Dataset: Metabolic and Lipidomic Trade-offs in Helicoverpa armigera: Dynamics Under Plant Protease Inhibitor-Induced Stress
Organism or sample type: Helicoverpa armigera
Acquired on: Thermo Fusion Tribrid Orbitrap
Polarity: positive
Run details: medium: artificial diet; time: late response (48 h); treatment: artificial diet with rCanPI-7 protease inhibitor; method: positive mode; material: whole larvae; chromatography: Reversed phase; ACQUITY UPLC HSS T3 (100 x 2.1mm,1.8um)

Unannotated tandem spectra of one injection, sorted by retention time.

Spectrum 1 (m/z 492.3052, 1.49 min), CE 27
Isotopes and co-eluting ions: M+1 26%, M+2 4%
over 50% at m/z 184.072.

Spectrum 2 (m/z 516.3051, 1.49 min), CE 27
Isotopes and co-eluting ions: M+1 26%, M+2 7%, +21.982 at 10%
over 50% at m/z 184.072.
up to 15% at m/z 104.106.

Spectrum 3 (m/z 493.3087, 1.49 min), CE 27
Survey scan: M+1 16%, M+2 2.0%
over 50% at m/z 184.072.
15 to 50% at m/z 185.076.

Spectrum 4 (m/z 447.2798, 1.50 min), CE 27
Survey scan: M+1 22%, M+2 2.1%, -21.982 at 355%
over 50% at m/z 447.280.
up to 15% at m/z 430.253 361.024 300.227 169.057 429.270 152.031 402.258 319.222 335.217 151.047 91.057 343.014 123.052 195.098 167.054 149.044 326.982 301.211 406.406 360.025 169.051.

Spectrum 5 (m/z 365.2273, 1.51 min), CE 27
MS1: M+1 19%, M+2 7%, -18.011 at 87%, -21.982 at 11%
over 50% at m/z 365.226.
up to 15% at m/z 239.124 235.130 152.031 347.218 348.213 203.052 169.058 119.843 151.048 209.115 256.075 290.812 177.941 234.090 92.024 151.142.

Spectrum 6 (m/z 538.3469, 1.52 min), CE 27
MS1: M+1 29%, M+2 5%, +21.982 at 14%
over 50% at m/z 184.072.

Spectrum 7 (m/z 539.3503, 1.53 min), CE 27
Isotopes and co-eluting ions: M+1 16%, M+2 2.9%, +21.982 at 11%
over 50% at m/z 184.072.
15 to 50% at m/z 185.076.
up to 15% at m/z 539.350.

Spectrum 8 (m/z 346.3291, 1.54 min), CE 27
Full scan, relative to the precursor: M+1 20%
over 50% at m/z 346.329.
15 to 50% at m/z 284.293.
up to 15% at m/z 328.319 88.075 102.091.

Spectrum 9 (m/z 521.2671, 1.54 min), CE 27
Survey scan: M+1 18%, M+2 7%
over 50% at m/z 336.259.
15 to 50% at m/z 335.256.
up to 15% at m/z 206.054 88.039 184.072 262.223 109.100.

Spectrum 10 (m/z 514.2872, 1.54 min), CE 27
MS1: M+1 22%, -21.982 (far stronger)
over 50% at m/z 146.981 455.214 309.240.
15 to 50% at m/z 514.286 200.039 86.096.
up to 15% at m/z 331.222 184.071 104.106 148.843 148.842.

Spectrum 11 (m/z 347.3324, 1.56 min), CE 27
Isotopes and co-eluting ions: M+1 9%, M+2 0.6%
over 50% at m/z 347.332.
15 to 50% at m/z 285.296.
up to 15% at m/z 284.293 329.322 88.075.

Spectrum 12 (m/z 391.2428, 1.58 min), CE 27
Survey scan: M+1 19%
over 50% at m/z 391.243.
up to 15% at m/z 285.296 329.322 149.022 317.206.

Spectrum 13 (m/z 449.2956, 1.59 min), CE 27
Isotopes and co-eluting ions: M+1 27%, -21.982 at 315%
over 50% at m/z 449.295.
up to 15% at m/z 432.269 169.057 302.243 152.031 151.047 404.275 321.238 431.284 123.052 303.228.

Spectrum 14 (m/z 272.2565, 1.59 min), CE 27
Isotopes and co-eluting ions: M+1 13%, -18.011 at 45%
over 50% at m/z 254.246.
15 to 50% at m/z 272.257.
up to 15% at m/z 100.075 212.236 88.075 224.236 86.060.

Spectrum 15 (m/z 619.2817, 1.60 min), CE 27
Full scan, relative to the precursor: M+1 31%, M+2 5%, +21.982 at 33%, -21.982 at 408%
over 50% at m/z 283.017.
15 to 50% at m/z 337.271.
up to 15% at m/z 619.281.

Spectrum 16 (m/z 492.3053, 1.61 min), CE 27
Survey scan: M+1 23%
over 50% at m/z 184.072.
up to 15% at m/z 104.106.

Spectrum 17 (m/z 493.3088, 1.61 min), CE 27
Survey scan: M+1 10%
over 50% at m/z 184.072.
15 to 50% at m/z 185.076.
up to 15% at m/z 104.106 493.308.

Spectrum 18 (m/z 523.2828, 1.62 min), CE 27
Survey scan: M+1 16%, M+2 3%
over 50% at m/z 338.275.
15 to 50% at m/z 337.271.

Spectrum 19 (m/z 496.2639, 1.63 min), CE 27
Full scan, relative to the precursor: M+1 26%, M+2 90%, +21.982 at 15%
over 50% at m/z 311.256.
up to 15% at m/z 355.282 88.039.

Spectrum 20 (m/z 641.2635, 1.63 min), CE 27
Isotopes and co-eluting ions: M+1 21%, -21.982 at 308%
over 50% at m/z 286.988.
15 to 50% at m/z 641.263.
up to 15% at m/z 461.201 304.999.

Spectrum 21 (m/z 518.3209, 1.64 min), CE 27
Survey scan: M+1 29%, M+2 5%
over 50% at m/z 184.072.

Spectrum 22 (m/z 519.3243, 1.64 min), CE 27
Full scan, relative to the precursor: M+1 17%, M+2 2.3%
over 50% at m/z 184.072.
15 to 50% at m/z 185.075.

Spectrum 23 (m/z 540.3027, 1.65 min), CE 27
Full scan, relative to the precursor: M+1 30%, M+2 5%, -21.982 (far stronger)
over 50% at m/z 146.981 481.229.
15 to 50% at m/z 335.256 540.303 357.238 86.096.

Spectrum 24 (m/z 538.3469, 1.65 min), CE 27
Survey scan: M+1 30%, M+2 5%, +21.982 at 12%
over 50% at m/z 184.072.
15 to 50% at m/z 104.106.
up to 15% at m/z 538.347 520.336.

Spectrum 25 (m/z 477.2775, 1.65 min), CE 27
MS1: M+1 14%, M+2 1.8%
over 50% at m/z 336.259.
up to 15% at m/z 335.256 95.085.

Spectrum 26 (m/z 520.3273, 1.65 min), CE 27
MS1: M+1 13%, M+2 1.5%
over 50% at m/z 184.072.
15 to 50% at m/z 185.076 186.076.

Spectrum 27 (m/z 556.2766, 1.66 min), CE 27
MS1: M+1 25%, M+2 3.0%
over 50% at m/z 162.955 497.203.
15 to 50% at m/z 86.096 556.276.
up to 15% at m/z 335.256.

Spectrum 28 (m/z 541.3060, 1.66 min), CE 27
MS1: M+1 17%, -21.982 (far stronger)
over 50% at m/z 146.981 482.233.
15 to 50% at m/z 336.259 541.306 358.241.
up to 15% at m/z 86.096 481.230 335.256 147.984 357.237.

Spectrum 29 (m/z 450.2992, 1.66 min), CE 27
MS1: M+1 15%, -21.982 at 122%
over 50% at m/z 450.299.
up to 15% at m/z 433.272 309.240 169.057 303.247 152.031 405.278 151.047 432.289 322.242 302.243 335.255 170.060 414.297 152.050 123.052 153.034.

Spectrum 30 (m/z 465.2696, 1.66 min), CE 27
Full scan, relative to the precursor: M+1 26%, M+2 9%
over 50% at m/z 465.269.
up to 15% at m/z 362.023 361.024 432.085 360.026 148.849 148.838 344.013 311.255 184.072 148.826 131.960 148.861 306.108 403.100 187.181 448.240 234.919 274.276 148.817 374.900 155.009.

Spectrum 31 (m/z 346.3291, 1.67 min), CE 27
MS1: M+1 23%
over 50% at m/z 346.329.
15 to 50% at m/z 284.293.
up to 15% at m/z 328.319 88.075.

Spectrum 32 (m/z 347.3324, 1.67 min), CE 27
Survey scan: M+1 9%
over 50% at m/z 347.332.
15 to 50% at m/z 285.296.
up to 15% at m/z 284.293 329.322 88.075.

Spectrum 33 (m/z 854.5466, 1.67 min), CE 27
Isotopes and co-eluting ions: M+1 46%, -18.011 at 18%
over 50% at m/z 481.229 540.302.
15 to 50% at m/z 146.981.
up to 15% at m/z 335.256 357.237 86.096.

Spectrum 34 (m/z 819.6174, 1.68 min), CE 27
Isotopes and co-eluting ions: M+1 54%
over 50% at m/z 184.072.
up to 15% at m/z 518.321.

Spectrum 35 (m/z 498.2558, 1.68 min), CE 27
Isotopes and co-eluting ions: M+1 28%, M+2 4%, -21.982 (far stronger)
over 50% at m/z 335.256 455.214 164.007 120.965.
15 to 50% at m/z 357.237 498.256.
up to 15% at m/z 145.997.

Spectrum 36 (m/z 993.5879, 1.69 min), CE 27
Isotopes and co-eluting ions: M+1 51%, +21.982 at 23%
over 50% at m/z 184.072.
up to 15% at m/z 518.320.

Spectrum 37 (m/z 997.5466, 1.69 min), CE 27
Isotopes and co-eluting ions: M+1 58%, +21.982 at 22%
over 50% at m/z 335.256.
up to 15% at m/z 337.271.

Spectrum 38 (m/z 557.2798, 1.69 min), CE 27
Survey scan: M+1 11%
over 50% at m/z 162.955 498.206.
15 to 50% at m/z 86.096 557.280.
up to 15% at m/z 497.203 336.260 163.958 87.099.

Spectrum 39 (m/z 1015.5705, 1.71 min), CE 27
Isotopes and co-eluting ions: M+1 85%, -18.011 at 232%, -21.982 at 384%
over 50% at m/z 481.229 540.303.
15 to 50% at m/z 146.981.
up to 15% at m/z 335.256 357.238 86.096 184.072.

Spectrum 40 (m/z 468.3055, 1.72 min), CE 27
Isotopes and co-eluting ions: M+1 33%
over 50% at m/z 184.072.

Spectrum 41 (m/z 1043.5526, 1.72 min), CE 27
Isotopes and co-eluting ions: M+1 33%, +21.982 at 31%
over 50% at m/z 337.271.

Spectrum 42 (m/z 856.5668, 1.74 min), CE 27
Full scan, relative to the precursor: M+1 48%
over 50% at m/z 481.229 540.302.
15 to 50% at m/z 146.981.
up to 15% at m/z 335.256 357.238 86.096.

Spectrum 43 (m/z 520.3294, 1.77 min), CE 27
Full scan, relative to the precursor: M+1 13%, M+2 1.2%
over 50% at m/z 184.072.
15 to 50% at m/z 185.076 186.076.

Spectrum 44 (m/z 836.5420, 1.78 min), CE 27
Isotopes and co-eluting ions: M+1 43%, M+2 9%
over 50% at m/z 481.229 540.302.
15 to 50% at m/z 146.981.
up to 15% at m/z 335.255 357.237 86.096 520.238 430.272.

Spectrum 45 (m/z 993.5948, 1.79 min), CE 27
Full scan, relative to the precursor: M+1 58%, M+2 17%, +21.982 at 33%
over 50% at m/z 184.072.
15 to 50% at m/z 518.321.
up to 15% at m/z 104.106 500.310.

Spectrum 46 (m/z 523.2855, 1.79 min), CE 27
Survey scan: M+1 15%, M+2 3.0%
over 50% at m/z 338.275.
15 to 50% at m/z 337.272.

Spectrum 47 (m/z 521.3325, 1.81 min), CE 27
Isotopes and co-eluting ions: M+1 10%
over 50% at m/z 184.072 186.076 185.076.
up to 15% at m/z 187.080 104.106 337.272 521.330 336.259 503.319 105.110.

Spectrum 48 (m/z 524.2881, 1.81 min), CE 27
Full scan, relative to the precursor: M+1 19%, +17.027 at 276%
over 50% at m/z 339.278.
15 to 50% at m/z 337.271 338.275.
up to 15% at m/z 88.039 95.085.

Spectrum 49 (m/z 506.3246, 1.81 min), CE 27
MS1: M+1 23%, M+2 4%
over 50% at m/z 184.072.

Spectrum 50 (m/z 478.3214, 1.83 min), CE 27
over 50% at m/z 478.318.
15 to 50% at m/z 337.262 306.277.
up to 15% at m/z 335.256 336.259 200.200 95.085 219.173 81.069.

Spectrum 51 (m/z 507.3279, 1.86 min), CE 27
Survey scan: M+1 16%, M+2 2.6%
over 50% at m/z 184.072.
15 to 50% at m/z 185.076.

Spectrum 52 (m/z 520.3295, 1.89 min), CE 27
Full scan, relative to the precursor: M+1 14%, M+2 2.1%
over 50% at m/z 184.072.
15 to 50% at m/z 185.076 186.076 104.106.
up to 15% at m/z 520.327 105.110 502.316 459.185.

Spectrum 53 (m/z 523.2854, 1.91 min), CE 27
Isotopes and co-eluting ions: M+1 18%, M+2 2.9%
over 50% at m/z 338.275.
15 to 50% at m/z 337.271.
up to 15% at m/z 88.039 106.049 264.239.

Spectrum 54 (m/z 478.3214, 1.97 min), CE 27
over 50% at m/z 478.318.
15 to 50% at m/z 306.277 337.261.
up to 15% at m/z 335.255 336.259 200.199 95.085 81.069.

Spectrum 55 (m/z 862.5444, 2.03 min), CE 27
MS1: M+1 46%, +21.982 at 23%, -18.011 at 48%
over 50% at m/z 184.072.
up to 15% at m/z 86.096.

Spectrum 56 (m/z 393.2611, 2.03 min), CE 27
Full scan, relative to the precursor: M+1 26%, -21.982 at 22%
over 50% at m/z 393.258.
up to 15% at m/z 376.257.

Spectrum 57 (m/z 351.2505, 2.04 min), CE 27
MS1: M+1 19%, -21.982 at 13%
over 50% at m/z 351.248.
up to 15% at m/z 153.087.

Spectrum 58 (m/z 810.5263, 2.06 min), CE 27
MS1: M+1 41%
over 50% at m/z 457.229 516.302.
15 to 50% at m/z 146.981 311.256.
up to 15% at m/z 86.096 184.072.

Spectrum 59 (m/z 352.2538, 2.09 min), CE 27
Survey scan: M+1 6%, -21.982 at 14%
over 50% at m/z 352.251.
up to 15% at m/z 148.844 95.085 148.823 148.834 148.855.

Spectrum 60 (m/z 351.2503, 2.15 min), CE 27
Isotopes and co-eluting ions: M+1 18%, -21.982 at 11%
over 50% at m/z 351.248.
up to 15% at m/z 153.087.

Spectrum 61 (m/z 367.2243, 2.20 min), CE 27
over 50% at m/z 173.500.
up to 15% at m/z 130.049 153.363 170.723 106.830 108.429 92.421 89.176.

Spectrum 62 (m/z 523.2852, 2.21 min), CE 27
over 50% at m/z 184.072 186.076 185.076.
up to 15% at m/z 187.080 338.275.

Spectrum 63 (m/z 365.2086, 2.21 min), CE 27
over 50% at m/z 84.044 281.150 220.773 263.249 306.371 96.855.
